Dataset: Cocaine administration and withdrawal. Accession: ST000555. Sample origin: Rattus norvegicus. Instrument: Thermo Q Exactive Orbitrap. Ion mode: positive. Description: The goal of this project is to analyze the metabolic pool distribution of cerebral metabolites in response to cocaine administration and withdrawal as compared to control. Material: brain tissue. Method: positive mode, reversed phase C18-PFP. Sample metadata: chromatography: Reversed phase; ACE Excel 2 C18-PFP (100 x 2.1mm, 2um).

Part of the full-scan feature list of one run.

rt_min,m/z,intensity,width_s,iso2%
1.16,300.2,3.8e4,4,-
1.16,454.1,3.6e4,4,-
1.16,273.1,3.4e4,2,-
1.16,180.9,1.0e5,4,-
1.16,189.2,6.8e4,2,-
1.16,113.2,6.7e4,2,-
1.17,224.1,6.6e4,5,-
1.18,88.1,1.5e5,3,-
1.19,104.4,8.3e4,4,-
1.19,80.3,9.5e4,4,-
1.20,96.3,4.5e4,3,-
1.20,194.3,4.4e4,5,-
1.21,677.6,3.9e4,3,16
1.21,227.5,3.3e4,6,-
1.21,594.3,3.0e4,2,-
1.22,144.2,5.3e4,5,-
1.23,666.4,1.2e5,3,-
1.23,675.3,1.0e5,2,-
1.23,648.9,1.0e5,2,-
1.23,657.2,7.4e4,2,-
1.23,649.6,4.4e4,3,-
1.23,238.1,4.1e4,3,-
1.23,765.4,3.6e4,3,-
1.24,667.2,1.0e5,3,-
1.24,756.3,1.0e5,4,29
1.24,258.1,7.6e4,2,-
1.24,730.4,5.8e4,2,-
1.24,684.7,4.4e4,4,-
1.25,346.2,1.2e5,3,-
1.25,730.1,1.0e5,3,-
1.25,318.4,3.4e4,2,-
1.25,810.9,8.7e4,2,9
1.25,208.1,5.1e4,2,-
1.26,918.2,8.8e4,2,26
1.26,837.2,7.8e4,3,-
1.26,338.8,5.1e4,3,-
1.26,811.7,4.9e4,5,-
1.26,972.9,4.8e4,4,-
1.26,846.9,4.2e4,2,-
1.27,991.4,1.1e5,3,-
1.27,985.9,9.2e4,2,13
1.27,324.1,6.8e4,2,-
1.27,896.1,5.0e4,2,-
1.27,360.1,4.5e4,2,-
1.28,990.7,1.5e5,3,-
1.28,977.1,1.1e5,2,7
1.28,317.4,1.1e5,2,-
1.28,305.0,4.1e4,3,-
1.28,904.9,3.4e4,2,-
1.28,990.5,1.0e5,3,-
1.28,269.2,4.9e4,2,-
1.28,478.3,4.5e4,2,-
1.29,205.2,6.4e4,2,-
1.29,442.1,6.1e4,2,-
1.29,177.2,4.7e4,2,-
1.30,330.8,1.1e5,1,-
1.30,376.1,9.0e4,1,-
1.30,330.1,4.3e4,2,-
1.30,200.2,3.2e4,2,-
1.30,223.2,1.5e5,2,-
1.30,387.1,1.0e5,2,-
1.30,253.2,3.7e4,2,-
1.30,298.1,3.2e4,2,-
1.31,288.7,1.5e5,4,-
1.31,161.3,4.2e4,3,-
1.31,453.9,3.6e4,2,-
1.32,288.8,1.3e5,3,-
1.32,325.0,7.4e4,2,-
1.32,148.1,6.5e4,2,-
1.32,341.9,5.2e4,2,-
1.32,146.2,3.2e4,10,-
1.32,193.2,6.4e4,3,-
1.32,157.2,5.4e4,2,-
1.32,213.0,3.2e4,11,-
1.33,261.8,1.0e5,2,-
1.33,487.9,8.4e4,4,-
1.33,385.1,5.3e4,2,-
1.33,585.7,4.1e4,3,-
1.33,189.1,3.8e4,3,-
1.34,240.2,7.6e4,1,-
1.34,918.3,6.9e4,2,-
1.34,749.6,5.5e4,1,-
1.34,330.1,4.0e4,2,-
1.34,113.2,3.6e4,3,-
1.34,370.9,1.3e5,2,-
1.34,269.2,9.6e4,2,-
1.34,917.6,6.2e4,4,-
1.34,425.6,4.7e4,2,-
1.34,222.2,4.5e4,6,-
1.34,618.5,3.6e4,2,-
1.34,433.2,3.1e4,3,-
1.35,260.2,5.1e4,3,-
1.36,206.2,6.8e4,2,-
1.36,203.2,4.2e4,2,-
1.36,103.2,3.6e4,29,-
1.36,402.1,3.4e4,2,-
1.36,207.1,3.2e4,2,-
1.36,278.1,6.2e4,2,-
1.36,400.0,4.8e4,1,-
1.37,255.5,1.2e5,2,-
1.37,361.2,1.1e5,2,12
1.37,256.2,4.2e4,3,-
1.37,209.9,3.9e4,6,-
1.38,174.2,1.3e5,2,-
1.38,510.1,6.5e4,3,-
1.38,237.2,3.2e4,3,-
1.38,530.3,3.1e4,2,-
1.38,232.1,3.1e4,2,-
1.39,383.1,1.1e5,2,-
1.39,364.0,1.1e5,3,-
1.39,150.3,6.8e4,3,-
1.39,349.0,6.7e4,3,-
1.39,101.2,4.8e4,3,-
1.39,314.2,4.3e4,2,-
1.39,353.8,4.1e4,2,-
1.39,481.5,4.0e4,3,-
1.39,339.0,3.5e4,3,-
1.39,180.2,7.1e4,6,-
1.39,258.0,7.0e4,2,-
1.39,226.2,5.7e4,2,-
1.39,218.1,5.3e4,2,-
1.39,408.0,4.7e4,2,-
1.39,311.1,4.4e4,2,-
1.39,189.1,4.2e4,2,-
1.39,141.2,4.0e4,3,-
1.39,369.7,3.5e4,3,-
1.39,236.1,3.4e4,2,-
1.39,322.8,3.2e4,3,-
1.40,486.0,4.0e4,2,-
1.40,353.0,3.2e4,3,-
1.41,357.1,5.8e4,2,-
1.41,230.2,3.4e4,2,-
1.41,397.0,5.1e4,2,-
1.41,221.1,4.0e4,2,-
1.42,145.2,1.4e5,10,-
1.42,92.2,3.7e4,11,-
1.43,259.1,7.7e4,2,-
1.43,208.1,4.2e4,2,-
1.43,95.6,5.5e4,9,-
1.43,219.1,4.6e4,2,-
1.43,211.0,4.3e4,3,-
1.44,176.2,4.8e4,3,-
1.44,331.0,3.7e4,2,-
1.44,247.2,3.5e4,2,-
1.44,343.0,3.3e4,3,-
1.45,423.8,9.1e4,3,14
1.45,360.0,3.6e4,2,-
1.45,406.2,3.5e4,3,-
1.46,943.6,1.1e5,2,-
1.46,406.9,1.0e5,3,-
1.46,192.0,9.8e4,3,-
1.46,224.1,4.8e4,6,-
1.46,341.7,4.6e4,2,-
1.46,461.7,3.7e4,2,-
1.46,671.2,3.4e4,1,-
1.46,473.9,3.4e4,2,-
1.46,245.1,3.2e4,4,-
1.46,700.0,5.4e4,2,-
1.46,511.9,5.1e4,2,-
1.46,501.2,3.5e4,2,-
1.46,812.9,3.3e4,3,-
1.47,237.1,4.0e4,2,-
1.47,390.1,3.9e4,4,-
1.47,189.2,3.3e4,3,-
1.48,476.3,6.4e4,2,-
1.48,190.0,4.1e4,4,-
1.48,288.2,4.0e4,2,-
1.48,346.1,8.3e4,2,-
1.48,476.8,5.5e4,2,-
1.48,205.1,5.5e4,6,-
1.48,235.2,3.6e4,2,-
1.49,186.1,4.1e4,2,-
1.49,191.2,3.9e4,2,-
1.50,819.4,1.4e5,1,-
1.50,145.1,7.9e4,2,-
1.50,439.9,4.9e4,3,-
1.50,152.2,4.2e4,1,-
1.50,328.9,4.0e4,2,-
1.50,215.2,3.4e4,2,-
1.50,698.9,8.5e4,1,-
1.50,431.1,7.7e4,1,-
1.50,966.7,7.1e4,1,-
1.50,176.2,7.0e4,2,-
1.50,698.2,5.3e4,1,-
1.51,536.1,1.5e5,4,-
1.51,138.2,7.9e4,1,-
1.51,803.6,4.9e4,3,-
1.51,966.1,4.2e4,3,-
1.51,936.8,3.3e4,1,-
1.51,89.3,1.0e5,2,-
1.52,173.0,5.0e4,4,-
1.52,192.9,4.4e4,2,-
1.52,723.6,3.4e4,2,-
1.53,191.9,1.1e5,3,-
1.53,189.6,8.3e4,2,-
1.53,163.1,6.1e4,21,-
1.53,375.1,8.6e4,2,-
1.54,257.2,8.5e4,2,-
1.54,510.0,8.3e4,2,-
1.54,379.9,8.0e4,3,-
